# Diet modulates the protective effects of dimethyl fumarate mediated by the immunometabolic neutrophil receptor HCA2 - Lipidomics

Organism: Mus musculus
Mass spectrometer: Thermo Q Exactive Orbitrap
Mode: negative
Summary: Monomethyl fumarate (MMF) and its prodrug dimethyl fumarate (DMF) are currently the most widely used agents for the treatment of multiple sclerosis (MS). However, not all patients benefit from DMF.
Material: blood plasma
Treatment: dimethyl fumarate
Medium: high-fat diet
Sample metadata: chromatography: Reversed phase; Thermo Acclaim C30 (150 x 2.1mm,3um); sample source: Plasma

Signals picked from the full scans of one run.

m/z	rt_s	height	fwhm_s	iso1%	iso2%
1707.8507	832	3.4e4	8	-	-
367.4762	832	3.3e4	12	-	-
405.1909	832	3.3e4	14	-	-
857.6796	835	4.0e5	27	45	15
610.5811	835	2.7e5	11	42	-
1008.7250	835	2.5e5	14	61	20
656.5870	835	1.8e5	11	42	-
878.6538	835	1.7e5	11	51	43
956.6707	835	1.7e5	10	54	-
962.7197	835	1.3e5	12	60	-
905.6727	835	1.1e5	10	65	-
932.7095	835	8.3e4	10	54	-
1076.7128	835	6.4e4	11	-	-
736.5686	835	4.1e4	11	-	-
1136.8636	835	3.9e4	8	-	-
1590.7953	835	3.7e4	10	69	-
1452.9010	837	1.5e5	12	74	41
925.6680	837	1.1e5	21	50	-
646.5575	837	5.5e4	11	-	-
673.5768	837	5.2e4	11	43	-
698.5170	837	5.2e4	9	-	-
1024.6612	837	4.4e4	11	-	-
1686.8796	837	3.8e4	11	107	-
1219.8101	839	5.9e4	11	91	-
714.6083	839	5.6e4	9	-	-
668.6039	839	4.3e4	9	-	-
624.5604	839	4.2e4	11	-	-
1129.6304	839	4.1e4	21	65	-
1173.8069	839	3.1e4	9	81	-
790.5463	840	3.4e4	10	-	-
849.6750	842	4.4e5	16	55	16
828.5976	842	3.6e5	14	51	-
780.5874	842	3.4e5	14	-	-
788.5854	842	2.6e5	16	50	21
914.5560	842	2.3e5	14	-	-
918.6648	842	1.3e5	20	51	-
1050.5320	842	1.3e5	11	-	-
917.6618	842	9.5e4	14	-	-
983.5477	842	9.3e4	11	30	-
896.5859	842	6.8e4	16	87	-
848.5741	842	6.5e4	11	-	-
789.6508	842	6.4e4	14	48	-
1186.5057	842	6.2e4	11	43	-
856.5723	842	4.1e4	11	-	-
1032.5643	842	4.1e4	13	-	-
1053.6377	842	3.9e4	14	68	-
1254.4914	842	3.8e4	10	-	-
964.5751	842	3.8e4	17	68	-
732.5466	842	3.2e4	8	-	-
1500.9214	845	4.0e5	13	87	42
820.6126	845	2.5e5	22	46	-
864.6165	845	1.6e5	19	53	-
873.6773	845	1.2e5	17	67	-
1118.5180	845	8.0e4	11	54	21
740.5643	845	6.4e4	13	38	-
1568.9089	845	5.0e4	14	97	-
985.6506	845	4.9e4	14	83	-
937.6358	845	4.1e4	15	-	-
916.5644	845	3.8e4	8	-	-
816.6613	847	6.5e5	12	-	-
862.6686	847	3.7e5	14	52	13
766.5795	847	2.9e5	12	45	13
869.6507	847	2.8e5	21	27	-
1265.8158	847	8.7e4	14	70	-
852.6363	847	7.7e4	14	53	-
752.5639	847	7.7e4	14	39	-
834.5677	847	5.1e4	12	52	-
757.6262	849	3.1e5	18	47	13
1021.6131	849	1.5e5	22	52	15
930.6563	849	1.0e5	14	65	-
1225.5760	849	5.3e4	18	57	-
1293.5636	849	4.1e4	18	58	-
808.6254	849	4.0e4	33	-	-
1361.5522	849	3.4e4	20	-	-
963.5809	849	3.2e4	16	-	-
885.6392	852	4.3e5	20	43	13
953.6250	852	2.0e5	22	55	14
662.6125	852	8.7e4	14	44	-
708.6187	852	6.9e4	14	59	-
1178.7831	852	3.8e4	12	63	-
1483.9112	852	3.6e4	16	69	-
870.5674	854	6.0e5	12	51	18
908.6435	854	3.8e5	18	59	-
884.6431	854	3.6e5	23	-	-
812.5853	854	3.0e5	14	55	-
1006.5430	854	2.5e5	14	58	-
1074.5303	854	1.5e5	14	62	-
914.6158	854	1.3e5	20	47	14
1089.6006	854	1.1e5	20	50	16
1210.5033	854	7.8e4	11	54	-
786.6053	854	7.5e4	25	45	-
1157.5883	854	7.3e4	20	58	-
948.5105	854	7.0e4	14	63	-
880.5719	854	5.6e4	12	58	-
1016.4987	854	5.4e4	11	61	-
952.6319	854	5.3e4	23	-	-
1084.4843	854	4.7e4	14	57	-
1118.5779	854	4.7e4	18	46	-
860.5392	854	4.3e4	9	-	-
676.5914	854	3.7e4	9	-	-
1186.5664	854	3.3e4	18	-	-
1346.4772	854	3.3e4	11	72	-
996.5133	854	3.3e4	9	-	-
938.5555	856	3.0e5	12	50	19
1193.7946	856	1.5e5	14	79	27
869.6811	856	1.2e5	18	67	31
1142.5177	856	1.0e5	14	60	26
734.5000	856	9.4e4	172	-	-
982.6025	856	8.0e4	20	45	-
976.6321	856	7.0e4	18	72	-
1147.7880	856	6.8e4	11	67	-
1050.5907	856	6.8e4	18	53	-
1114.6220	856	6.6e4	22	-	-
1028.6243	856	5.9e4	25	67	-
1278.4902	856	5.7e4	12	68	-
1178.5406	856	4.5e4	13	60	-
1044.6202	856	4.4e4	16	63	-
1096.6117	856	4.3e4	13	60	-
1020.6179	856	3.7e4	16	-	-
937.6763	856	3.4e4	16	-	-
892.6479	858	6.7e5	25	55	-
906.5885	858	2.4e5	16	54	20
978.6465	858	1.4e5	18	-	-
974.5761	858	1.4e5	13	53	-
960.6356	858	1.1e5	21	52	-
1046.6341	858	9.0e4	16	-	-
1042.5639	858	8.7e4	16	57	-
1110.5515	858	6.7e4	13	67	-
748.5329	858	5.7e4	9	-	-
1182.6083	858	4.7e4	16	-	-
966.7022	858	4.2e4	11	-	-
943.6782	858	3.6e4	8	-	-
840.6609	860	4.4e5	13	50	-
794.6554	860	1.9e5	13	49	-
875.6907	860	1.4e5	18	-	-
854.6748	860	5.3e4	16	-	-
1494.9094	860	3.3e4	21	68	52
872.6870	862	7.2e5	14	53	16
826.6816	862	4.6e5	14	52	15
1225.8195	862	1.8e5	12	65	37
940.6748	862	1.2e5	14	60	-
1179.8153	862	1.2e5	12	54	-
889.6780	862	6.4e4	11	42	-
922.6555	862	4.3e4	18	-	-
848.6631	862	3.6e4	9	-	-
1293.8080	862	3.5e4	9	91	-
934.6199	865	1.3e5	19	59	-
841.6165	865	7.6e4	19	-	-
944.6794	865	5.0e4	23	-	-
668.5195	865	4.7e4	85	-	-
510.8832	865	3.8e4	45	-	-
476.7776	865	3.5e4	47	-	-
848.5822	867	6.8e5	11	50	12
689.4111	867	6.1e5	11	38	-
679.3818	867	3.8e5	11	45	34
720.3935	867	3.4e5	11	41	-
588.8999	867	3.4e5	16	10	-
734.4454	867	3.3e5	11	45	-
916.5701	867	3.1e5	11	55	22
520.9120	867	2.7e5	16	-	-
984.5583	867	2.6e5	11	61	20
692.3840	867	2.6e5	11	37	18
663.3713	867	2.2e5	11	-	-
710.3639	867	2.2e5	11	47	42
673.3997	867	2.1e5	11	-	-
656.8881	867	1.9e5	16	-	-
742.5785	867	1.6e5	14	51	-
1120.5323	867	1.5e5	11	60	-
1052.5460	867	1.5e5	11	63	-
1188.5198	867	1.3e5	11	-	-
702.5468	867	1.3e5	14	51	-
394.8916	867	1.3e5	29	-	-
724.8756	867	1.2e5	16	-	-
821.3261	867	1.2e5	11	-	-
602.9154	867	1.2e5	16	-	-
724.4165	867	1.1e5	11	-	-
926.5248	867	8.9e4	11	48	-
598.8554	867	8.8e4	27	-	-
670.9040	867	8.7e4	16	-	-
316.9484	867	8.7e4	19	-	-
631.4050	867	8.6e4	11	-	-
621.3765	867	8.6e4	11	-	-
452.9243	867	8.5e4	21	-	-
311.2025	867	8.5e4	16	-	-
472.8349	867	8.3e4	27	-	-
565.4407	867	8.2e4	11	-	-
807.6155	867	7.6e4	14	-	-
1256.5055	867	7.6e4	11	-	-
534.9274	867	7.6e4	25	-	-
734.4095	867	7.5e4	11	-	-
682.3560	867	7.4e4	11	-	-
339.2009	867	7.0e4	95	-	-
994.5134	867	6.9e4	11	-	-
1062.4991	867	6.7e4	20	-	-
734.8311	867	6.6e4	19	-	-
718.4158	867	6.5e4	11	-	-
792.8630	867	6.5e4	19	-	-
578.8711	867	6.3e4	19	-	-
738.8914	867	5.9e4	22	-	-
666.8432	867	5.5e4	38	-	-
